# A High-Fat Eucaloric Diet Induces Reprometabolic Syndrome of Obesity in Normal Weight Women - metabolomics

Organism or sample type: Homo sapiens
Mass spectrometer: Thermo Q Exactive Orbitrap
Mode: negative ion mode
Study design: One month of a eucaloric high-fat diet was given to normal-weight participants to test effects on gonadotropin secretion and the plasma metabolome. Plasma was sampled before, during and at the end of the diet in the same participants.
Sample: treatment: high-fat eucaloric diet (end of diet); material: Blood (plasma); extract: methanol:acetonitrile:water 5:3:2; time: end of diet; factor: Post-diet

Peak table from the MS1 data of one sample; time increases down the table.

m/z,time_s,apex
687.579,186,2.0e5
392.309,186,1.9e5
341.270,186,1.2e5
258.100,186,9.1e4
127.000,186,3.2e5
315.254,186,1.3e5
535.405,186,9.5e4
119.035,187,5.2e5
116.923,187,4.2e5
116.923,187,4.0e5
539.432,187,3.5e5
520.393,187,3.0e5
599.545,187,2.3e5
83.021,187,1.3e5
140.985,187,1.1e5
141.029,187,1.0e5
115.039,187,1.0e5
780.574,187,9.2e4
303.112,187,9.0e4
180.041,187,8.5e4
144.030,187,8.4e4
259.095,187,8.1e4
389.275,187,6.5e4
141.066,187,6.3e4
579.358,187,2.2e5
657.335,187,1.1e5
230.068,187,1.1e5
389.331,187,9.9e4
294.111,187,9.4e4
110.023,187,9.2e4
672.353,187,8.6e4
220.084,187,7.3e4
491.375,187,2.6e5
403.325,187,1.6e5
83.000,188,8.5e4
93.019,188,8.0e4
425.364,189,4.5e5
185.027,189,9.8e4
115.075,189,7.4e4
701.595,189,2.3e5
779.571,189,1.5e5
501.396,189,1.1e5
101.034,189,1.0e5
124.058,189,5.6e4
116.923,190,3.6e5
151.070,190,1.1e5
116.961,190,9.9e4
117.931,190,9.3e4
94.979,190,8.9e4
449.295,190,8.2e4
271.095,190,7.0e4
145.059,190,1.2e5
192.088,190,1.1e5
94.028,190,9.7e4
306.122,190,9.5e4
207.088,190,9.1e4
175.025,190,8.8e4
66.016,190,8.2e4
238.093,190,7.3e4
280.095,190,6.5e4
309.174,190,7.9e4
417.323,191,3.2e5
315.254,191,2.0e5
403.307,191,1.9e5
702.597,191,1.3e5
365.237,191,1.1e5
688.582,191,8.6e4
599.544,191,4.4e5
299.099,191,1.2e5
201.957,191,1.1e5
116.934,191,8.0e4
539.432,191,1.3e5
139.014,191,8.0e4
509.362,191,5.6e4
194.049,192,1.0e5
264.100,192,4.1e5
172.070,192,2.7e5
332.138,192,1.8e5
203.104,192,1.2e5
239.060,192,1.0e5
236.094,192,1.0e5
116.034,192,7.6e4
266.116,193,4.8e5
116.923,193,3.6e5
597.368,193,3.4e5
131.043,193,3.3e5
176.057,193,3.3e5
885.551,193,3.0e5
305.127,193,3.0e5
278.116,193,2.8e5
242.116,193,2.5e5
291.112,193,2.4e5
249.089,193,2.3e5
215.068,193,2.2e5
253.121,193,2.2e5
167.020,193,1.7e5
263.105,193,1.6e5
292.132,193,1.5e5
267.100,193,1.5e5
256.095,193,1.4e5
284.127,193,1.4e5
816.577,193,1.3e5
672.354,193,1.3e5
162.086,193,1.3e5
785.670,193,1.2e5
551.363,193,1.2e5
293.179,193,1.1e5
241.217,193,1.1e5
128.009,193,1.0e5
216.052,193,1.0e5
344.138,193,1.0e5
121.014,193,1.0e5
346.154,193,1.0e5
309.122,193,9.9e4
298.157,193,9.2e4
277.184,193,8.4e4
728.552,193,8.0e4
76.986,193,7.9e4
215.057,193,7.8e4
285.083,193,1.3e5
594.376,193,1.0e5
451.325,193,9.2e4
795.575,193,8.1e4
329.270,193,7.5e4
83.000,193,6.7e4
319.143,194,1.2e5
701.537,194,1.2e5
190.109,194,9.9e4
594.482,194,9.4e4
778.565,194,8.6e4
752.558,194,6.2e4
128.024,195,9.4e4
137.071,195,9.4e4
124.058,195,6.8e4
284.127,195,9.5e4
151.070,195,8.0e4
207.088,195,6.8e4
137.082,196,1.2e5
189.097,196,6.5e4
240.100,196,3.8e5
181.051,196,2.0e5
208.062,196,1.7e5
303.112,196,1.5e5
129.045,196,1.3e5
230.068,196,1.2e5
185.066,196,1.2e5
144.030,196,1.1e5
163.098,196,9.9e4
133.998,196,9.3e4
147.074,196,8.7e4
175.081,196,6.8e4
158.054,197,3.0e5
119.043,197,2.1e5
107.011,197,1.4e5
140.024,197,1.0e5
112.014,197,9.6e4
160.087,197,9.4e4
190.036,197,9.0e4
96.019,197,8.9e4
160.026,197,8.1e4
258.100,197,8.0e4
201.957,197,7.8e4
140.009,197,7.6e4
256.132,197,7.1e4
147.055,197,9.4e4
149.035,197,8.0e4
215.093,197,9.1e4
217.120,197,8.4e4
220.084,197,7.9e4
116.934,197,7.8e4
295.264,198,2.5e5
268.132,198,1.5e5
779.571,198,1.0e5
254.080,198,8.4e4
236.069,198,7.3e4
100.003,198,7.7e4
173.057,198,3.2e5
119.048,198,1.9e5
238.110,198,7.8e4
117.931,198,7.7e4
294.123,199,6.5e4
495.406,199,1.1e5
280.095,199,9.2e4
239.060,199,6.7e4
93.044,200,1.6e5
852.567,200,7.9e4
227.201,200,7.8e4
329.289,200,7.2e4
866.584,200,9.8e4
551.363,200,8.6e4
178.081,200,6.6e4
204.052,201,1.0e5
147.055,201,9.4e4
248.080,201,9.6e4
133.944,201,6.9e4
106.051,201,1.3e5
80.000,201,8.6e4
140.985,202,8.5e4
657.335,202,7.9e4
206.076,202,7.3e4
148.087,202,7.3e4
351.203,202,5.6e4
593.479,202,3.3e5
117.931,202,7.7e4
96.019,202,7.3e4
221.058,202,6.3e4
220.084,202,7.5e4
212.069,203,1.8e5
117.027,203,1.2e5
76.986,203,1.2e5
96.044,203,7.9e4
111.038,203,7.9e4
216.052,203,7.7e4
94.979,203,6.7e4
108.040,203,6.7e4
295.106,203,6.7e4
236.069,203,6.1e4
186.066,203,5.6e4
594.483,203,1.4e5
277.096,203,1.3e5
213.097,203,7.3e4
207.088,203,7.3e4
254.080,203,7.8e4
201.053,203,5.9e4
495.406,204,2.8e5
128.009,204,1.1e5
190.109,204,9.5e4
284.127,204,7.8e4
217.120,204,6.5e4
106.028,205,1.2e5
100.003,205,8.1e4
187.037,205,7.3e4
139.061,206,8.0e4
206.076,206,8.0e4
351.252,206,2.3e5
334.154,206,7.4e4
89.013,206,4.6e5
158.035,206,2.0e5
757.658,206,1.5e5
381.313,206,1.4e5
445.372,206,1.2e5
589.519,206,1.2e5
150.049,206,7.6e4
151.070,206,7.3e4
109.998,206,7.3e4
256.132,206,6.7e4
182.046,207,4.1e5
254.116,207,2.5e5
144.043,207,1.8e5
107.011,207,1.5e5
70.816,207,1.4e5
183.042,207,1.1e5
107.046,207,9.7e4
245.116,207,9.2e4
343.286,207,8.5e4
140.009,207,6.4e4
402.313,207,1.4e5
348.302,207,9.4e4
116.893,207,6.4e4
172.051,207,1.2e5
159.999,207,1.1e5
66.016,207,8.9e4
236.069,207,6.6e4
289.096,207,5.4e4
116.923,208,2.7e5
294.111,208,1.1e5
320.138,208,9.7e4
306.122,208,8.9e4
295.143,208,7.9e4
835.533,208,7.7e4
147.075,208,7.2e4
176.065,208,6.9e4
355.286,208,9.3e4
117.931,208,7.2e4
246.100,208,9.4e4
299.099,208,9.1e4
213.097,208,8.9e4
340.204,208,8.5e4
238.110,208,7.4e4
76.986,209,7.7e4
105.019,209,6.7e4
106.036,209,5.0e5
121.014,209,1.9e5
133.998,209,1.8e5
198.042,209,1.7e5
142.015,209,1.3e5
112.998,209,1.3e5
93.019,209,1.2e5
106.051,209,1.2e5
167.035,209,1.1e5
168.031,209,1.1e5
148.025,209,9.3e4
149.035,209,7.6e4
403.325,210,9.5e4
99.990,210,5.9e4
209.083,211,5.6e4
259.095,211,1.1e5
140.939,211,8.2e4
175.073,211,7.5e4
256.132,211,7.2e4
294.122,211,6.2e4
187.037,212,8.5e4
92.013,212,7.5e4
594.375,212,6.4e4
273.111,212,5.7e4
296.127,212,1.0e5
254.080,212,7.6e4
106.044,213,2.4e5
117.027,213,1.1e5
185.070,213,9.8e4
200.077,213,9.8e4
236.094,213,8.7e4
242.080,213,8.0e4
346.154,213,7.6e4
176.065,213,7.6e4
201.052,213,7.5e4
271.095,213,7.3e4
107.031,213,7.0e4
96.044,213,6.8e4
126.030,213,1.3e5
140.024,213,1.2e5
85.003,213,2.7e5
106.028,214,9.3e4
258.100,214,6.5e4
235.074,214,1.5e5
174.933,214,7.5e4
154.025,214,7.4e4
145.038,215,1.8e5
214.084,215,1.5e5
212.077,215,9.3e4
112.014,215,9.0e4
139.061,215,8.5e4
598.371,215,8.3e4
344.138,215,8.3e4
189.097,215,7.9e4
295.106,215,7.0e4
108.027,215,6.6e4
150.049,215,5.8e4
701.537,215,5.2e4
534.354,216,9.1e4
688.582,216,8.2e4
124.058,216,7.5e4
109.014,216,8.2e4
140.009,216,8.0e4
229.073,216,6.0e4
129.031,216,6.6e4
197.057,217,3.4e5
116.924,217,2.9e5
148.025,217,8.1e4
207.088,217,6.5e4
109.998,217,1.1e5
216.052,217,9.6e4
79.016,217,7.8e4
154.025,217,7.6e4
158.059,217,5.8e4
253.096,217,1.5e5
147.075,217,6.2e4
262.988,217,5.1e4
223.073,218,5.0e5
238.085,218,4.2e5
250.085,218,2.4e5
108.046,218,1.6e5
267.111,218,1.5e5
311.296,218,1.1e5
280.095,218,1.0e5
221.058,218,1.0e5
294.111,218,9.4e4
151.070,218,7.9e4
213.097,218,7.8e4
111.038,218,7.7e4
176.065,218,7.1e4
265.104,218,6.7e4
82.016,218,7.8e4
225.053,218,7.6e4
174.030,218,7.5e4
200.077,218,7.2e4
129.019,218,7.0e4
175.081,218,6.2e4
779.571,219,6.3e4
92.013,219,9.0e4
168.077,219,5.2e4
195.042,220,6.6e4
467.287,220,7.3e4
106.047,220,8.3e4
123.030,221,4.3e5
163.025,221,3.8e5
145.014,221,3.8e5
106.003,221,1.9e5
121.003,221,1.4e5
190.036,221,1.2e5
105.019,221,8.0e4
140.009,221,7.7e4
207.088,221,6.7e4
150.030,221,4.5e5
174.041,221,4.0e5
138.030,221,3.5e5
133.014,221,3.0e5
136.014,221,2.4e5
162.041,221,1.9e5
177.041,221,1.9e5
